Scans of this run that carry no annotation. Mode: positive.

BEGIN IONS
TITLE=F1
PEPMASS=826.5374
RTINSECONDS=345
184.0731 51
599.5012 5
621.4875 13
643.4682 121
767.4592 133
768.5553 6
780.5556 8
781.5570 8
808.5810 53
826.5424 999
END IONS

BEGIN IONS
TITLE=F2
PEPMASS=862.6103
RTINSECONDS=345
184.0737 120
264.2674 11
520.5085 16
677.5519 25
731.5404 12
804.5519 999
844.6169 18
862.6028 313
END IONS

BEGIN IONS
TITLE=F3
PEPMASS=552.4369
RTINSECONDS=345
71.0882 9
98.9854 11
142.0240 20
165.0877 29
175.1420 30
177.0898 88
184.0789 30
191.1377 8
205.1561 24
233.1526 26
271.0042 37
283.2383 38
337.2841 21
345.2809 42
359.2981 32
405.3642 79
411.4106 80
429.3778 350
489.3904 543
509.4024 236
517.4684 51
534.4362 78
534.4633 13
535.2589 84
552.4410 999
END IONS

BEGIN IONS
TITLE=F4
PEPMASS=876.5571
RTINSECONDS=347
184.0743 10
368.1986 11
575.5000 16
576.5049 21
577.5156 273
579.5300 12
599.5095 7
603.5324 173
604.5401 14
623.4965 51
625.5195 9
627.5183 14
651.5297 92
671.5127 16
693.4799 145
788.4701 10
789.4466 10
789.4744 16
792.5485 15
816.4542 9
816.5100 88
817.4783 97
817.5069 14
818.6253 7
858.5870 11
859.5336 22
859.7560 11
876.5527 999
END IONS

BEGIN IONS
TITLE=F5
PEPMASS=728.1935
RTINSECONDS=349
184.0754 999
337.2659 67
575.4767 153
575.5077 628
587.4839 133
601.5241 134
602.5315 550
END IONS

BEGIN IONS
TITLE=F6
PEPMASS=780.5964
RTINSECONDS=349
86.0984 39
125.0004 89
184.0728 999
476.3126 18
494.3248 51
526.3288 22
778.0556 97
END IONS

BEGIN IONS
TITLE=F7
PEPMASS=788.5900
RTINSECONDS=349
184.0717 87
265.2538 11
313.2732 187
339.2895 200
489.3091 10
515.3205 28
577.5173 379
595.5279 67
603.5334 476
647.5025 999
730.5342 127
758.4449 17
780.5521 48
END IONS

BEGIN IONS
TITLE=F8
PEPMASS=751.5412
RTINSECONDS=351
183.0444 16
184.0737 167
185.0751 25
269.2270 29
287.2375 22
339.2888 105
343.2669 14
393.3019 12
447.2856 23
566.5251 12
579.5283 59
609.4861 63
610.4892 999
625.5183 890
730.5303 20
730.5569 18
END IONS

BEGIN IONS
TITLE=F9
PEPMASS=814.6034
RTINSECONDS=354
184.0735 144
339.2903 37
341.3060 41
342.3096 52
343.3122 29
603.5333 64
627.5355 124
628.5397 188
629.5422 999
631.4706 12
673.5138 19
755.4636 12
756.5549 961
780.5579 10
END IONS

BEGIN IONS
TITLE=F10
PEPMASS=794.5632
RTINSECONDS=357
184.0744 131
185.0769 31
186.0790 13
365.3015 5
603.5403 16
604.5364 21
605.5424 104
651.5340 113
653.5356 10
735.4318 6
777.5499 29
794.5613 999
END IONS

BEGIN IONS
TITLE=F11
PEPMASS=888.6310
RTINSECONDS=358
184.0737 132
627.5278 20
628.5363 110
703.5712 15
756.5676 16
757.5547 71
830.5654 999
888.6207 219
END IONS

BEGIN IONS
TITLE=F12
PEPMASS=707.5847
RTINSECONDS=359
124.9999 6
184.0727 165
185.0764 88
186.0777 105
187.0809 26
188.0808 6
689.5750 11
707.5856 999
END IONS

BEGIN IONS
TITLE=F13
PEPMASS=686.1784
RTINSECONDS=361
207.0309 59
223.0628 147
248.9896 11
266.9966 97
281.0503 296
297.0827 122
341.0175 70
355.0694 855
357.0513 9
371.1007 490
373.0773 54
429.0854 174
445.1295 10
447.0953 20
489.0479 9
669.1483 40
669.5225 11
686.1801 999
END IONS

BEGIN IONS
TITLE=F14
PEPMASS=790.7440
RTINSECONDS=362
184.0728 122
369.3514 892
386.3772 23
404.3875 329
604.5330 32
605.5409 53
607.4697 74
621.4866 12
647.5038 69
648.5056 106
649.5098 999
703.5722 41
731.4597 76
756.5536 50
757.5558 48
780.5486 24
781.5564 14
782.5645 59
783.5746 18
790.7366 22
END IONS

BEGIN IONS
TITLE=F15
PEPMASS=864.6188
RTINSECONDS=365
184.0744 132
522.5252 65
540.5338 100
679.5657 25
806.5703 999
864.6102 426
END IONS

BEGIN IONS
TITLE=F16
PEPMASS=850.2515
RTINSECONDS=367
147.0642 19
184.0733 240
207.0315 22
223.0607 27
266.9989 48
281.0498 117
297.0807 31
341.0161 123
355.0682 442
371.1008 345
385.2730 17
429.0900 145
445.1182 165
503.1050 35
519.1370 26
551.4966 25
576.5166 20
577.5228 53
651.5308 118
655.5588 43
665.5482 661
792.5508 33
806.5556 33
806.5772 17
815.2017 149
832.5918 35
850.2502 999
END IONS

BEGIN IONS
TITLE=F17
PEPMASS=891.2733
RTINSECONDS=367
184.0725 185
342.3101 30
614.5782 20
629.5424 61
629.5619 20
630.5411 34
630.5610 41
630.5822 41
631.5461 217
631.5648 305
650.5178 41
776.5793 90
804.5599 92
807.5502 107
808.5547 199
808.5815 643
832.5787 346
833.5496 233
833.5908 999
833.6277 23
874.5613 96
874.5959 48
END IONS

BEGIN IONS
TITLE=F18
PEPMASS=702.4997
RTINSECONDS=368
252.2699 37
253.2739 23
256.2663 14
257.2646 14
263.2344 24
264.2666 206
265.2715 221
266.2766 79
282.2737 16
283.2811 27
284.2846 14
491.5064 18
492.5089 24
502.5028 20
503.4902 36
504.5098 72
506.5305 21
520.5038 60
521.5112 129
522.5173 300
538.5201 14
539.5172 46
540.5067 24
540.5270 32
561.4866 999
683.5652 27
684.5663 945
702.5075 418
END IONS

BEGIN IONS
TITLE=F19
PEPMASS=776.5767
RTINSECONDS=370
184.0727 107
325.2734 5
385.2719 6
591.5414 9
635.5032 418
776.5739 999
END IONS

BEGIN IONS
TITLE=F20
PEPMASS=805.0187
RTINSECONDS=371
124.9944 44
184.0737 999
185.0689 26
185.0769 80
186.0714 31
367.1938 54
367.2066 22
494.3319 38
621.4682 28
621.5074 112
624.5261 56
745.4583 51
745.4948 184
746.4701 31
760.4365 31
782.5503 189
782.5748 26
782.5977 110
783.5258 16
783.5638 320
783.5855 126
784.5769 507
785.5633 210
785.5970 226
786.5688 79
786.6124 16
802.5023 16
805.0244 495
END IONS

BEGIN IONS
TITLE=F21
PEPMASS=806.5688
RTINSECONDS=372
86.0978 14
124.9993 32
166.0621 6
184.0715 268
184.8571 18
184.9623 12
185.0646 15
185.1670 14
478.3279 7
496.3377 18
550.3263 9
623.4995 7
803.9858 53
806.5627 999
END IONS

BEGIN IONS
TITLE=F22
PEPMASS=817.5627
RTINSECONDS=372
146.9812 11
184.0719 279
185.0771 20
496.3421 13
550.3250 20
623.5078 17
630.5507 16
631.5500 17
632.5610 35
645.4835 158
646.4881 22
759.5724 20
769.4799 201
770.4889 22
783.5711 21
784.5671 16
806.5688 999
807.5714 287
808.5745 133
809.5767 175
810.5809 80
811.5772 19
END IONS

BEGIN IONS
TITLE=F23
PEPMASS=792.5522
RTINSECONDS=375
170.0573 39
184.0730 161
185.0753 19
623.5018 841
651.5226 21
759.5781 8
782.5667 150
783.5703 333
784.5710 304
785.5757 113
792.5565 999
END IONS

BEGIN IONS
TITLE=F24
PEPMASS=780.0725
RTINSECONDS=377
125.0014 14
184.0728 507
185.0771 63
597.4903 18
623.5011 39
624.5190 15
625.5145 18
721.4921 15
758.5681 618
759.5706 999
760.5754 480
761.5801 19
END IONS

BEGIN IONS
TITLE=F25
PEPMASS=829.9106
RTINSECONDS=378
184.0759 999
629.5522 151
783.5739 168
808.5918 256
809.5573 599
END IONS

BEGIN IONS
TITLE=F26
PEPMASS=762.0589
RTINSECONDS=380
124.9998 41
184.0728 999
185.0757 412
186.0774 312
187.0803 45
END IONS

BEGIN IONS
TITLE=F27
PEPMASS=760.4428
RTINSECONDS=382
86.0976 22
124.9999 56
184.0725 999
185.0755 487
186.0772 226
758.1388 54
END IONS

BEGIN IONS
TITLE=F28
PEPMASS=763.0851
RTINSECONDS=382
124.9996 65
184.0724 999
185.0756 537
186.0775 516
187.0803 149
188.0833 43
621.4740 38
622.4798 188
623.5159 40
720.4691 139
760.5861 62
761.5685 49
END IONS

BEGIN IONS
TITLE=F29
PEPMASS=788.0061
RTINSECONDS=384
124.9986 35
184.0722 999
185.0760 351
186.0764 258
187.0806 42
603.5326 41
END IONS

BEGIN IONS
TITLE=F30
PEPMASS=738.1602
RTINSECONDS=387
164.0007 27
164.0114 49
313.2783 114
314.2707 35
575.5010 999
576.5046 221
577.5062 155
597.4837 495
597.5138 33
599.5042 292
600.4993 216
600.5314 21
601.4980 67
601.5208 149
615.4870 25
695.4482 98
695.4708 141
716.5001 186
716.5249 113
717.5198 546
718.5216 190
718.5549 67
END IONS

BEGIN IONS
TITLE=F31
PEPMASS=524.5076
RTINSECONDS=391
184.0702 17
236.2354 26
238.2513 85
250.2523 786
256.2654 20
264.2666 31
268.2194 13
268.2613 110
476.4779 15
476.4936 10
488.4812 92
506.4932 999
524.5066 145
END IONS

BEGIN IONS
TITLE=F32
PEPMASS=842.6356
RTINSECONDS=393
184.0726 130
657.5701 25
701.5486 16
783.4952 17
784.5824 999
842.6331 259
END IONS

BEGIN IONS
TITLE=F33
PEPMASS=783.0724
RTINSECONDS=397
125.0001 29
184.0734 999
185.0762 60
END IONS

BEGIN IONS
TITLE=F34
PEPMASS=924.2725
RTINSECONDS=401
184.0713 5
207.0327 12
221.0864 22
223.0624 27
267.0023 20
281.0532 106
297.0747 23
297.0874 5
324.9902 6
341.0228 128
355.0716 302
371.1031 252
429.0906 242
445.1209 200
503.1030 25
503.1342 10
519.1390 30
577.1358 11
593.1392 7
784.5974 32
808.5710 5
808.5941 5
809.5878 43
873.2250 5
889.2003 26
889.2285 100
924.2714 999
END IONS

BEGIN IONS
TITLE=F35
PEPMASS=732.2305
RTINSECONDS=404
125.0025 45
184.0727 999
185.0764 117
589.5278 102
590.5215 215
591.5240 626
591.5807 25
714.5993 22
END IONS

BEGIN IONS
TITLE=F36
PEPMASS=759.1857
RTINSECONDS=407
124.9990 24
184.0729 999
185.0761 99
END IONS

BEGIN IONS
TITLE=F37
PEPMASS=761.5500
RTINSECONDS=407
86.0984 45
125.0002 107
166.0632 18
184.0727 999
184.8561 18
184.9626 46
185.0752 397
496.3400 26
497.3430 34
578.5226 21
759.1527 119
END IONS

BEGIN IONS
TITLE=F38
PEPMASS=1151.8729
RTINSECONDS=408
184.0721 137
521.4995 11
599.4973 53
600.4901 30
723.4885 131
724.4622 12
724.4874 24
724.5079 16
760.5806 931
761.5915 533
762.5664 13
762.5908 14
782.5647 999
783.5629 498
784.5735 59
1151.8644 334
END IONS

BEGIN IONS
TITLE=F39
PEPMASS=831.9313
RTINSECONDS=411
184.0738 623
185.0767 60
786.6078 49
810.5978 999
811.6018 965
812.5995 125
812.6241 20
END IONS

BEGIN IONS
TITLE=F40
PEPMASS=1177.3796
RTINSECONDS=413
184.0673 37
184.0775 45
627.5380 58
734.5482 63
760.5370 43
760.5695 543
760.6011 133
761.5751 85
782.5593 189
782.5851 38
783.5671 43
786.5588 65
786.5929 352
786.6145 65
793.5788 109
808.5508 22
808.5695 148
810.5945 588
811.5909 66
834.5944 999
1177.3804 424
END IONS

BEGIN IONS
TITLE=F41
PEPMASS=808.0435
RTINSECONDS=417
124.9988 12
184.0728 477
185.0750 51
603.5363 12
625.5146 26
651.5287 29
652.5367 34
749.5026 22
786.5985 650
787.6004 999
788.6058 401
789.5944 14
END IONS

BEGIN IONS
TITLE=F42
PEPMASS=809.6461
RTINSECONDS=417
146.9814 30
184.0723 999
185.0752 58
604.5309 32
626.5219 177
649.5198 54
651.5339 48
654.5430 31
749.5089 83
750.5071 243
773.4985 56
786.5992 303
787.5914 59
788.6041 41
792.5628 67
END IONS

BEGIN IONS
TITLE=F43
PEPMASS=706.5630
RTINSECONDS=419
119.0860 36
129.0677 27
131.0856 38
133.1022 45
145.1012 31
147.1166 30
157.1010 32
159.1159 26
171.1159 41
173.1320 30
175.1485 27
185.1316 36
187.1463 26
199.1481 29
201.1638 27
203.1798 95
227.1771 32
269.2268 124
287.2357 79
293.2267 66
311.2365 79
361.2737 961
363.2932 31
385.2733 999
565.5193 28
597.4699 27
671.5036 156
689.5114 371
END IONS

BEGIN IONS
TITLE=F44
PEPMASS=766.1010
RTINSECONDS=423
120.9655 18
164.0087 50
184.0694 29
186.0679 18
263.2423 37
306.2672 34
337.2725 36
339.2800 18
339.2978 44
341.3031 159
342.3110 67
343.3011 30
464.3192 21
603.5334 794
604.5363 958
605.5370 351
624.5090 166
625.5153 999
627.5325 697
628.5397 887
629.5478 360
629.5818 21
723.4727 71
723.4998 88
744.5505 638
744.6172 18
745.5552 977
746.5549 518
END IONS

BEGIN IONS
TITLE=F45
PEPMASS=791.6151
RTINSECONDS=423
164.0070 20
184.0730 79
185.0769 45
186.0773 61
187.0798 20
188.0806 9
605.5500 7
606.5479 22
627.5199 10
628.5387 33
649.5112 21
650.5198 289
651.5295 14
668.5346 9
747.5041 7
748.4974 132
791.6119 999
END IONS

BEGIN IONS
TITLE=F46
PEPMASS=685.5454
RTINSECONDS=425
119.0846 16
142.0741 16
203.1853 16
211.1411 16
271.2312 27
288.2407 16
289.2498 17
294.2317 23
295.2343 25
296.2342 21
311.2299 20
312.2468 31
313.2535 15
314.2508 18
337.2717 116
338.2775 301
339.2794 289
340.2862 131
362.2791 69
363.2815 70
364.2825 41
386.2819 68
387.2775 19
387.2905 19
388.2873 47
650.5128 176
668.5204 242
685.5510 999
END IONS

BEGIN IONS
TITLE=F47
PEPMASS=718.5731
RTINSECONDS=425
184.0733 223
478.3251 9
577.5174 793
718.5648 999
END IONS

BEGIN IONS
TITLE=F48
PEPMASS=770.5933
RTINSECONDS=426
341.3056 32
342.3090 44
343.3114 24
627.5342 74
628.5374 110
629.5433 999
END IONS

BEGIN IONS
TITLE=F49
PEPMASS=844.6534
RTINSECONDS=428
184.0722 128
659.5959 17
786.5997 999
844.6495 194
END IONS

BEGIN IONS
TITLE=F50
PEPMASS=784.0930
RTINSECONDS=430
184.0733 999
185.0770 55
628.5344 51
641.5506 43
642.5530 338
643.5554 185
END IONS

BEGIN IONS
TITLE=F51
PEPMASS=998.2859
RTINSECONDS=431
147.0659 6
207.0308 8
221.0831 14
223.0621 17
250.9683 5
267.0017 35
281.0506 68
295.1026 6
297.0768 9
341.0189 74
355.0699 233
371.1013 231
415.0336 10
429.0901 168
445.1198 141
503.1078 87
519.1292 20
519.1473 10
593.1582 10
725.1686 6
963.2548 128
981.5751 11
998.2848 999
END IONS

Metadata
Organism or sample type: Mus musculus
Study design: Mice fed a 5% ethanol diet for 10 days were injected with adenovirus expressing shRNA against Bmal1 or a control shRNA (Lacz) to test how Bmal1 knockdown affects liver metabolism. Liver tissue from each group was pooled. Pooled plasma, lipid standards and pooled experiment samples served as QC and standards.
Treatment: 5% ethanol diet, 10 days
Method: positive mode
Material: liver tissue (pooled)
Genotype: Bmal1 knockdown (shBmal1 adenovirus)
Study: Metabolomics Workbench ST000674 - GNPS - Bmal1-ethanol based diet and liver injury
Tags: Metabolomics Workbench, ST000674, MS analysis
